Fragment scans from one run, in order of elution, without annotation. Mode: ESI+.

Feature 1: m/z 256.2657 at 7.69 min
{"mass": [256.2640,158.9736,223.1658,149.9585,158.1516,174.0212,176.1543,102.0900,103.9322,111.9264,133.0939,95.0896,229.9297,254.1954,155.1748,191.1775],
 "h": [1.00,0.04,0.04,0.04,0.04,0.04,0.04,0.04,0.04,0.04,0.03,0.03,0.03,0.03,0.03,0.03]}

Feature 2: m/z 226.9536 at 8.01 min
{"mass": [186.9543,163.9408,185.1282,90.9780,123.0770,128.9514,143.9610,194.2056,210.2268,105.9364,150.1293,153.0255,185.9252,143.9992,150.0878,165.1658,184.9820,97.0992,141.0600,100.9351,208.1572,80.0816,171.0855,184.9523,111.1152,162.0069,187.9634,145.9324],
 "h": [1.00,0.61,0.37,0.36,0.32,0.29,0.29,0.29,0.27,0.27,0.27,0.27,0.27,0.26,0.26,0.26,0.26,0.25,0.25,0.23,0.23,0.23,0.23,0.22,0.22,0.21,0.20,0.19]}

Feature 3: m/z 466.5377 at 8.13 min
{"mass": [466.5341,463.2748,240.2027,464.1960,111.0478,463.7751,155.1001,463.3638,239.1951,442.1530,464.2809,435.2535,264.9230,308.2053,235.2104,327.9272,133.9837,331.9073,220.0546,265.0980,441.2704,133.0845,428.1992,246.9710,155.0357,304.8463,305.8270,352.3135],
 "h": [1.00,0.13,0.10,0.10,0.10,0.09,0.08,0.08,0.08,0.08,0.08,0.08,0.07,0.07,0.07,0.07,0.07,0.07,0.07,0.07,0.07,0.07,0.07,0.07,0.06,0.06,0.06,0.06]}

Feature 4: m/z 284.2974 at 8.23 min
{"mass": [284.2954,228.2316,229.2366,217.8633,247.2471,135.1171,171.1448,88.0740,102.0962,245.0386,215.0582,212.1146,243.2318,171.9659,100.9288,115.0278,165.1627,282.2865,103.0775,240.8847,259.8903,126.1022,185.1573,265.2512],
 "h": [1.00,0.07,0.02,0.02,0.02,0.02,0.02,0.01,0.01,0.01,0.01,0.01,0.01,0.01,0.01,0.01,0.01,0.01,0.01,0.01,0.01,0.01,0.01,0.01]}

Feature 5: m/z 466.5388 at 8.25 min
{"mass": [464.2953,463.3426,464.2636,434.2624,129.0494,463.7801,250.0804,463.2769,377.3772,410.2260,411.2020,423.3167,296.8688,337.1749,343.2244,270.3163],
 "h": [1.00,0.79,0.73,0.64,0.59,0.56,0.55,0.53,0.52,0.52,0.51,0.51,0.48,0.47,0.47,0.43]}

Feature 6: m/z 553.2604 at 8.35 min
{"mass": [553.2555,551.3513,441.9149,509.2105,171.1164,550.3998,288.9260,397.2458,485.7868,550.4698,550.6278,226.9568,407.1924,418.9264,484.1913,421.1943,262.9283,399.2117,268.9684,336.8644,465.9684,551.4928,246.2586,419.1843],
 "h": [1.00,0.39,0.07,0.05,0.05,0.04,0.04,0.04,0.04,0.04,0.04,0.04,0.04,0.04,0.04,0.04,0.04,0.04,0.03,0.03,0.03,0.03,0.03,0.03]}

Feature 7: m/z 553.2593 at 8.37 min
{"mass": [553.2567,551.3567,419.1830,510.8216,287.1425,264.9394,551.5109,259.0956,433.8727,481.7200,541.7677,285.1125,350.2767,366.2941,492.8084,216.9263,429.2009,515.0746,464.8304,362.9195,550.7312,506.3939,391.8574,471.2113,517.9739,243.9435,416.9489,467.6797],
 "h": [1.00,0.13,0.04,0.03,0.03,0.03,0.03,0.03,0.03,0.03,0.03,0.02,0.02,0.02,0.02,0.02,0.02,0.02,0.02,0.02,0.02,0.02,0.02,0.02,0.02,0.02,0.02,0.02]}

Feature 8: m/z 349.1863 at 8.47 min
{"mass": [349.1829,129.9895,347.2815,189.0535,143.0119,342.2631,298.8820,311.1232,195.0383,282.0027,253.1778,347.1962,239.2510,346.2438,235.9256,278.8831,327.1066,347.2482,347.4039,207.0242,347.1320],
 "h": [1.00,0.10,0.10,0.09,0.09,0.08,0.08,0.08,0.08,0.08,0.07,0.07,0.07,0.07,0.07,0.07,0.07,0.07,0.07,0.06,0.06]}

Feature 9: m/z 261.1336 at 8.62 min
{"mass": [261.1317,259.2826,259.1192,186.1367,219.0287,180.0453,171.0280,259.1663,196.0987,185.0061,258.2861,259.0749],
 "h": [1.00,0.12,0.11,0.07,0.07,0.06,0.06,0.06,0.06,0.05,0.05,0.04]}

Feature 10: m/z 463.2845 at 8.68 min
{"mass": [389.7247,461.3567,242.9186,336.0938,386.9675,395.2486,461.2284,261.8932,326.8433,255.9367],
 "h": [1.00,1.00,0.75,0.73,0.71,0.71,0.68,0.64,0.63,0.59]}

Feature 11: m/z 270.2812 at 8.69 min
{"mass": [270.2792,132.9971,185.1314,215.1429,237.2230,195.1435,128.9521,158.9632,202.0767,229.0729,113.0978,239.2319,223.2069,255.0904,257.1160],
 "h": [1.00,0.09,0.09,0.08,0.08,0.08,0.07,0.07,0.07,0.06,0.06,0.06,0.05,0.05,0.05]}

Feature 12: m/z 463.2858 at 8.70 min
{"mass": [228.0769,134.0919,340.1815,362.8053,203.0511,293.1799,461.2966,425.7972,226.9512],
 "h": [1.00,0.77,0.68,0.67,0.62,0.62,0.55,0.54,0.52]}

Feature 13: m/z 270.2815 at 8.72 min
{"mass": [270.2782,206.9266,109.0602,200.9158,224.1537,97.0617,158.9608,123.1165,251.0790,233.1516,126.1359,139.1045,241.8837,213.0434,211.1276,137.1351,116.9247,183.0647],
 "h": [1.00,0.04,0.04,0.03,0.03,0.03,0.03,0.03,0.03,0.03,0.03,0.03,0.03,0.03,0.03,0.03,0.02,0.02]}

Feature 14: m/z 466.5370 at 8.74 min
{"mass": [466.5314,386.2004,463.2965,283.1697,463.7572,243.2847,293.2448,316.2442,265.9573,410.4191,425.3251,313.1302,343.0619,425.2964,464.2995,273.1392,242.2946,275.1097],
 "h": [1.00,0.10,0.09,0.08,0.08,0.07,0.07,0.07,0.07,0.07,0.07,0.07,0.07,0.06,0.06,0.06,0.06,0.06]}

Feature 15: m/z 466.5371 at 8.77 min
{"mass": [466.5340,463.2933,464.2762,464.3068,102.0657,215.1255,343.8255,464.8001,129.9893,328.9408,301.1844,446.9914,283.7763,265.9704,283.9339,391.1956,430.9175,426.1548,427.2813,340.9236,194.9324,252.8734,283.1866,375.8398,463.7859,133.0843,425.1447,431.3639],
 "h": [1.00,0.11,0.05,0.04,0.03,0.03,0.03,0.03,0.03,0.03,0.03,0.03,0.03,0.03,0.03,0.03,0.03,0.03,0.03,0.03,0.03,0.03,0.03,0.03,0.03,0.02,0.02,0.02]}

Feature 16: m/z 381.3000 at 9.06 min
{"mass": [381.2966,109.1024,239.2306,345.2078,127.1139,313.1733,318.2443,293.1228,378.1515,336.0361,341.2735,361.2990,311.1163,379.2828,108.0899,245.8406,252.8771,253.1716,366.3403,201.9698,315.1912,343.2323,365.3509,248.0737,338.3532,306.2773,379.1938],
 "h": [1.00,0.26,0.08,0.08,0.08,0.07,0.07,0.06,0.06,0.06,0.06,0.06,0.06,0.06,0.05,0.05,0.05,0.05,0.05,0.05,0.05,0.05,0.05,0.05,0.05,0.04,0.03]}

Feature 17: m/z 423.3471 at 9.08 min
{"mass": [423.3424,189.1083,420.3578,372.7640,287.9697,285.9637,353.1028,421.3296,158.9661,387.7360,210.1199,220.9327,408.3543,288.9224,324.2334,184.8899,385.2397,407.3582,122.1030,313.2085,239.0879,286.9372,421.2237],
 "h": [1.00,0.11,0.10,0.09,0.09,0.08,0.08,0.08,0.08,0.08,0.07,0.07,0.07,0.07,0.07,0.07,0.07,0.07,0.06,0.06,0.06,0.06,0.05]}

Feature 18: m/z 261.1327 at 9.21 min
{"mass": [261.1316,259.2838,259.1194,181.1152,228.1437,259.0877,259.1600,160.9067,258.2599,232.8629,189.1630,258.2865,204.0341],
 "h": [1.00,0.13,0.08,0.05,0.05,0.05,0.05,0.04,0.04,0.04,0.04,0.04,0.04]}

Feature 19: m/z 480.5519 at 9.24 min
{"mass": [480.5531,226.9516,346.8714,262.1319,377.2422,478.2844,221.1101,296.9033,478.3617,437.4955,179.0692,339.2504,438.3576,478.7850,123.0835,265.9480,411.8403,438.8453,173.0537,417.6932,171.0983,297.8128],
 "h": [1.00,0.27,0.26,0.25,0.25,0.23,0.23,0.23,0.23,0.22,0.22,0.22,0.22,0.21,0.20,0.20,0.20,0.20,0.20,0.20,0.19,0.19]}

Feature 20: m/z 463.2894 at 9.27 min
{"mass": [214.2509,393.2059,460.2849,231.0899,127.1484,415.2643,249.0933,330.8245,311.2705,386.2323,460.3384,252.8833,360.6937,415.8891,158.9635,195.1689,337.1642,226.9426,256.9633,425.2151,461.2333],
 "h": [1.00,0.68,0.62,0.59,0.54,0.54,0.53,0.48,0.47,0.47,0.47,0.46,0.46,0.46,0.43,0.43,0.43,0.41,0.41,0.41,0.40]}

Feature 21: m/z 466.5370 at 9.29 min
{"mass": [466.5344,464.2749,463.2971,270.3185,156.1034,464.7750,219.2056,447.2785,463.7770,157.0840,173.1664,331.1688,385.2516,240.2752,214.2598,315.1806,293.2148,303.1397,384.9742,401.3226],
 "h": [1.00,0.15,0.15,0.12,0.08,0.08,0.07,0.07,0.07,0.07,0.07,0.06,0.06,0.06,0.06,0.06,0.06,0.06,0.06,0.05]}

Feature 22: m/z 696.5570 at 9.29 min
{"mass": [385.2347,386.2357,287.1261,693.4858,220.9357,158.9661,252.8803,334.3091,694.4659,129.1401,312.1457,609.8311,481.1574,302.0872,380.9160,544.7327,306.9041,494.9942,615.1655,286.9339,386.2757,387.2467,335.3110,560.8723],
 "h": [1.00,0.27,0.15,0.14,0.12,0.11,0.10,0.09,0.09,0.09,0.09,0.08,0.08,0.08,0.08,0.08,0.07,0.07,0.07,0.07,0.07,0.07,0.06,0.05]}

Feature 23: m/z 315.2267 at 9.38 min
{"mass": [315.2267,313.3289,284.1961,312.3355,313.1630,161.1314,179.1412,184.8892,248.9395,249.9202,199.0557,277.1608,313.2061],
 "h": [1.00,0.14,0.10,0.08,0.08,0.08,0.07,0.07,0.07,0.07,0.07,0.07,0.05]}

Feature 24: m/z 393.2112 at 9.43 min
{"mass": [393.2078,362.6884,362.1889,390.3344,391.2157,157.0871,283.9343,158.9707,169.9729,259.9486,294.0672,390.2511,149.0142],
 "h": [1.00,0.08,0.07,0.07,0.07,0.07,0.07,0.06,0.06,0.06,0.06,0.06,0.06]}

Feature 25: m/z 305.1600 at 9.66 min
{"mass": [305.1584,303.1082,131.9597,303.1456],
 "h": [1.00,0.12,0.09,0.05]}

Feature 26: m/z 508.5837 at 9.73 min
{"mass": [508.5830,256.2923,505.3204,437.2251,438.2330,256.2686,381.3434,295.2017,453.7799,266.0814,472.3101,254.2843,129.9851,270.3218,464.3036,320.8094,407.1086,156.0736,306.8901,336.7918,439.1668,465.1101],
 "h": [1.00,0.17,0.14,0.11,0.09,0.09,0.09,0.09,0.09,0.08,0.08,0.08,0.08,0.08,0.08,0.07,0.07,0.07,0.07,0.07,0.07,0.07]}

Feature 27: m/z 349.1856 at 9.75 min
{"mass": [349.1841,347.1658,131.0902,199.1401,115.0111,227.2068,347.3004,198.2227,311.2007,216.1577,285.2911,347.1376,307.2599,233.8759,281.9561],
 "h": [1.00,0.06,0.06,0.05,0.05,0.04,0.04,0.04,0.04,0.04,0.04,0.04,0.04,0.04,0.04]}

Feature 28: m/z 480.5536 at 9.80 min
{"mass": [480.5492,193.9337,419.2284,158.9611,242.2867,478.3570,256.3013,478.2717,268.3130,441.2917,477.3103,463.2620,446.2893],
 "h": [1.00,0.13,0.09,0.09,0.09,0.09,0.08,0.08,0.08,0.08,0.08,0.07,0.07]}

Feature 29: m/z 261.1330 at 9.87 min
{"mass": [261.1311,259.1079,259.0754,259.1567,235.9989],
 "h": [1.00,0.16,0.08,0.06,0.05]}

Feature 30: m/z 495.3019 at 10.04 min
{"mass": [495.2999,226.9516,362.9243,158.9628,492.2965,430.9185,493.2906,492.5567,161.1465,419.2445,331.9695,493.3405,424.9075,184.8898,254.2810,410.8716,471.7973,475.3250,410.1579,463.2718,385.2592,437.4124,493.2088,357.4204,289.9318,430.8521,473.1060,327.2002],
 "h": [1.00,0.13,0.05,0.05,0.05,0.03,0.03,0.03,0.03,0.02,0.02,0.02,0.02,0.02,0.02,0.02,0.02,0.02,0.02,0.02,0.02,0.02,0.02,0.02,0.02,0.02,0.02,0.02]}

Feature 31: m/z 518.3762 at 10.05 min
{"mass": [473.3189,361.1911,518.3743,474.3144,362.1978,485.2854,305.1247,283.1937,369.7651,451.3746,349.1880,361.1211,133.0916,194.0861,264.9267,301.1676,466.0890,516.5421,417.2948,138.0247,249.0623,441.2988,515.3054,391.1135,413.2679,418.2545,475.3232,503.3172],
 "h": [1.00,0.98,0.63,0.50,0.36,0.36,0.35,0.26,0.26,0.24,0.24,0.24,0.22,0.22,0.21,0.21,0.21,0.20,0.19,0.19,0.19,0.19,0.19,0.17,0.17,0.17,0.17,0.17]}

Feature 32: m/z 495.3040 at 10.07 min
{"mass": [495.3010,226.9532,158.9644,492.2899,429.1768,493.2590,492.5479,362.9301,493.3358,301.1298,356.1538,459.7775,463.2855,442.7945,458.9798,389.2582,408.7823,269.2724,317.8930,437.2468,210.1286,260.8802,365.2023,365.8187,413.2798,455.3032,90.9761,169.0894],
 "h": [1.00,0.07,0.02,0.02,0.01,0.01,0.01,0.01,0.01,0.01,0.01,0.01,0.01,0.01,0.01,0.01,0.01,0.01,0.01,0.01,0.01,0.01,0.01,0.01,0.01,0.01,0.01,0.01]}

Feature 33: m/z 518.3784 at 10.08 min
{"mass": [451.3733,473.3190,361.1877,474.3200,417.2584,452.3781,503.2974,418.2673,515.2968,485.2779,270.3055,515.5453,486.2964,368.1788,246.8621,485.7831,305.1349,313.1734,457.4418,249.0632,418.4912,362.2000,454.9296,191.1831,363.1893,385.9746,453.3747],
 "h": [1.00,0.97,0.94,0.80,0.38,0.37,0.35,0.33,0.31,0.31,0.27,0.27,0.27,0.26,0.25,0.25,0.25,0.25,0.24,0.23,0.23,0.22,0.21,0.21,0.21,0.21,0.18]}

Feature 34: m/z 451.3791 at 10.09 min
{"mass": [451.3763,413.2661,449.2869,449.3525,419.2607,183.9654,448.7657,392.7092,302.0697,317.2082,352.3252,449.2514,376.1993,434.4744,448.2744,366.2868,141.1284,329.1326,256.9985,382.2959,410.4723,225.9185,301.1364,449.1533,393.2094,409.3036,449.2007],
 "h": [1.00,0.12,0.07,0.05,0.05,0.05,0.04,0.04,0.04,0.04,0.04,0.04,0.04,0.04,0.04,0.04,0.04,0.04,0.04,0.04,0.04,0.03,0.03,0.03,0.03,0.03,0.03]}

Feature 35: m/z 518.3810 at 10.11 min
{"mass": [243.9375,451.3699,452.3756,504.3273,226.9624,304.9718,240.0797,451.1336,265.9643,404.9147,441.2941,317.8963,320.1357,421.0761,474.3208,485.7958,219.9073,384.8451,185.8843,516.3290],
 "h": [1.00,0.85,0.70,0.62,0.57,0.57,0.51,0.50,0.49,0.49,0.49,0.46,0.46,0.46,0.46,0.45,0.44,0.44,0.42,0.31]}

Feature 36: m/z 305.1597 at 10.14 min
{"mass": [305.1581,303.1036,303.0528,216.8867,284.8170,303.1949,303.1525],
 "h": [1.00,0.15,0.07,0.06,0.06,0.05,0.05]}

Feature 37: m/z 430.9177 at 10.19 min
{"mass": [226.9527,427.2901,320.8630,428.2844,158.9653,429.3205,227.9559,428.2377,252.8772,294.9377,429.1690,398.2380,362.6844,397.7377,177.1119,228.9648,409.7706,409.9761,428.3677,412.9677,365.1256,371.1591,122.0984,199.1678,396.2308,429.2001,223.9304,293.2076],
 "h": [1.00,0.16,0.16,0.14,0.13,0.13,0.08,0.08,0.07,0.07,0.07,0.06,0.06,0.06,0.06,0.06,0.05,0.05,0.05,0.05,0.05,0.05,0.05,0.05,0.05,0.05,0.05,0.05]}

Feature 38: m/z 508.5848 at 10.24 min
{"mass": [508.5821,306.8959,505.8716,263.9951,327.2477,318.7990,158.9639,381.1769,438.6546,197.1373,505.2846,505.5061,427.2871,499.2683,226.9630,373.8376,399.0061,430.9151,505.8268,381.2197,433.7456,463.7855,505.3396,262.8936,262.9162,299.3060,336.9896,463.5112],
 "h": [1.00,0.06,0.05,0.04,0.04,0.04,0.04,0.04,0.03,0.03,0.03,0.03,0.03,0.03,0.03,0.03,0.03,0.03,0.03,0.03,0.03,0.03,0.03,0.03,0.03,0.03,0.03,0.03]}

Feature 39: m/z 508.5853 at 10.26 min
{"mass": [508.5825,226.9512,306.8975,270.3123,437.2320,442.8654,374.8831,439.2257,265.2480,441.2636,437.2729,271.3163,439.1576,158.9688,203.0662,284.3342,443.2307,249.1441,449.7702,460.1787,381.2040,302.1844,384.7444,441.2946,166.0983,254.2847,428.2914,506.5634],
 "h": [1.00,0.10,0.06,0.05,0.05,0.04,0.04,0.04,0.04,0.04,0.04,0.03,0.03,0.03,0.03,0.03,0.03,0.03,0.03,0.03,0.03,0.03,0.03,0.03,0.03,0.03,0.03,0.03]}

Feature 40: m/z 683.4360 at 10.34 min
{"mass": [683.4329,614.3450,613.3280,634.8613,681.4899,228.1700,226.9571,548.7563,396.2262,156.8972,243.9435,311.2873,227.9536,256.9564,146.0719,435.2203,317.2109,598.3388,331.1713,431.9216,637.5621,457.8277,615.3856,320.8760,393.1145,547.7311,213.1071,523.6049],
 "h": [1.00,0.12,0.11,0.11,0.10,0.09,0.09,0.09,0.09,0.08,0.08,0.08,0.08,0.08,0.07,0.07,0.07,0.07,0.07,0.07,0.07,0.07,0.07,0.06,0.06,0.06,0.06,0.06]}

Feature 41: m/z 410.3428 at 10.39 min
{"mass": [179.9892,277.9099,226.9546,133.9861,267.2901,325.8154,165.9722,129.9872,347.9270,381.3313],
 "h": [1.00,1.00,0.98,0.96,0.89,0.89,0.78,0.76,0.76,0.76]}

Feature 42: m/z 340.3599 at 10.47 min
{"mass": [340.3587,151.0376,239.0754,116.1100,135.0066,301.0915,295.1672,320.6558,338.3326],
 "h": [1.00,0.06,0.06,0.06,0.05,0.05,0.04,0.04,0.04]}

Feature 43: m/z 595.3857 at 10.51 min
{"mass": [595.3808,226.9510,525.2843,158.9640,456.8232,184.9032,388.8605,174.0815,593.3815,185.8851,563.8490,492.5628,526.2874,240.8914,539.3987,184.8843,473.8680,577.3452,441.2625,347.1516,484.9932,547.2841,105.0654,227.2005,252.8748,485.8790,510.2755,503.2466],
 "h": [1.00,0.20,0.17,0.15,0.12,0.12,0.12,0.11,0.11,0.11,0.10,0.10,0.10,0.09,0.09,0.09,0.08,0.08,0.08,0.08,0.08,0.08,0.08,0.08,0.08,0.08,0.08,0.08]}

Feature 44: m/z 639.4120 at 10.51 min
{"mass": [639.4066,226.9477,569.3160,203.1224,606.8998,551.8203,602.3632,277.0977,637.3641,430.9180,636.8853,333.9522,364.9243,201.0937,341.2070,441.3127,460.8145,213.2412,465.2813,311.2933,261.1211,479.5386,220.9976,265.9804,481.2573,199.0949,243.9374,354.9037],
 "h": [1.00,0.18,0.17,0.09,0.09,0.08,0.08,0.07,0.07,0.07,0.07,0.07,0.07,0.07,0.07,0.07,0.07,0.06,0.06,0.06,0.06,0.06,0.06,0.06,0.06,0.06,0.06,0.06]}

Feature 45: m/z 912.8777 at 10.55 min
{"mass": [494.5649,495.5695,265.9671,496.5703,226.9515,294.9420,242.9286,362.9350,227.7502,301.1679,621.4509,430.9271,379.9885,447.9062,484.6654,499.6592,498.8976,522.6118,540.7687,446.8117,464.2181,492.8448,537.9031,174.9363,826.5549,228.9593,439.8802,441.2881],
 "h": [1.00,0.66,0.23,0.22,0.17,0.11,0.10,0.10,0.09,0.09,0.09,0.09,0.08,0.08,0.08,0.08,0.08,0.07,0.07,0.07,0.07,0.07,0.07,0.07,0.07,0.06,0.06,0.06]}

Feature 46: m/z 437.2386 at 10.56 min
{"mass": [437.2366,252.8796,184.8874,301.1715,405.1998,435.2637,435.3468,433.1984,435.2165,434.2200],
 "h": [1.00,0.15,0.08,0.08,0.07,0.07,0.06,0.06,0.06,0.05]}

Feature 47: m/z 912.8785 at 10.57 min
{"mass": [494.5660,495.5684,226.9508,496.5691,158.9638,265.9607,492.5470,430.9170,236.9910,605.9013,388.8699,446.9339,783.8581,709.8130,624.7599,741.9136,796.7826,376.3544,508.8300,106.9467,493.2743,640.0045,311.0043,413.2681,563.7698,911.1302,283.2612,305.8698],
 "h": [1.00,0.31,0.23,0.12,0.10,0.09,0.08,0.07,0.06,0.06,0.06,0.06,0.05,0.05,0.05,0.05,0.05,0.05,0.05,0.05,0.05,0.05,0.04,0.04,0.04,0.04,0.04,0.04]}

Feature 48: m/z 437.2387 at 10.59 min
{"mass": [437.2370,184.8882,252.8726,214.2596,301.1821,133.0892,435.2206,435.2876,315.1572,298.3453,320.8655,395.0117,434.3041,268.9619,369.1536],
 "h": [1.00,0.15,0.12,0.12,0.09,0.09,0.08,0.08,0.07,0.07,0.07,0.07,0.07,0.07,0.06]}

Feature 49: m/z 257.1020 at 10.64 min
{"mass": [257.0995,208.1800,219.1201,217.8934,227.1408,141.0006,133.0825,187.8378,226.1580,255.1681,201.1165,244.8617],
 "h": [1.00,0.08,0.08,0.07,0.07,0.07,0.07,0.07,0.07,0.07,0.06,0.06]}

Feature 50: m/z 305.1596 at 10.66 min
{"mass": [305.1588,303.1082,303.1462,193.0311,264.1336],
 "h": [1.00,0.11,0.05,0.04,0.04]}

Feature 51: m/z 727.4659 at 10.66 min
{"mass": [727.4581,226.9509,686.4373,306.8923,321.8625,524.8179,682.0130,592.8074,115.0707,311.2952,724.7308,641.4493,685.4515,412.3293,498.8937,252.8766,483.2068,696.9170,257.1677,265.9676,200.1100,123.1122,158.9623,594.9277,106.9527,229.1578,457.8347,388.8536],
 "h": [1.00,0.13,0.13,0.13,0.12,0.11,0.10,0.10,0.09,0.09,0.09,0.09,0.09,0.09,0.09,0.09,0.09,0.09,0.08,0.08,0.08,0.08,0.08,0.08,0.08,0.08,0.08,0.07]}

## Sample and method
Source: Cyanobacteria
Instrument: maXis
Preparation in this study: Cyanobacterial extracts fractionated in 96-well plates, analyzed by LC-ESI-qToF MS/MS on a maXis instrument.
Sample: method: LC-ESI-qToF MS/MS, maXis
Dataset: Cyanobacteria
Repository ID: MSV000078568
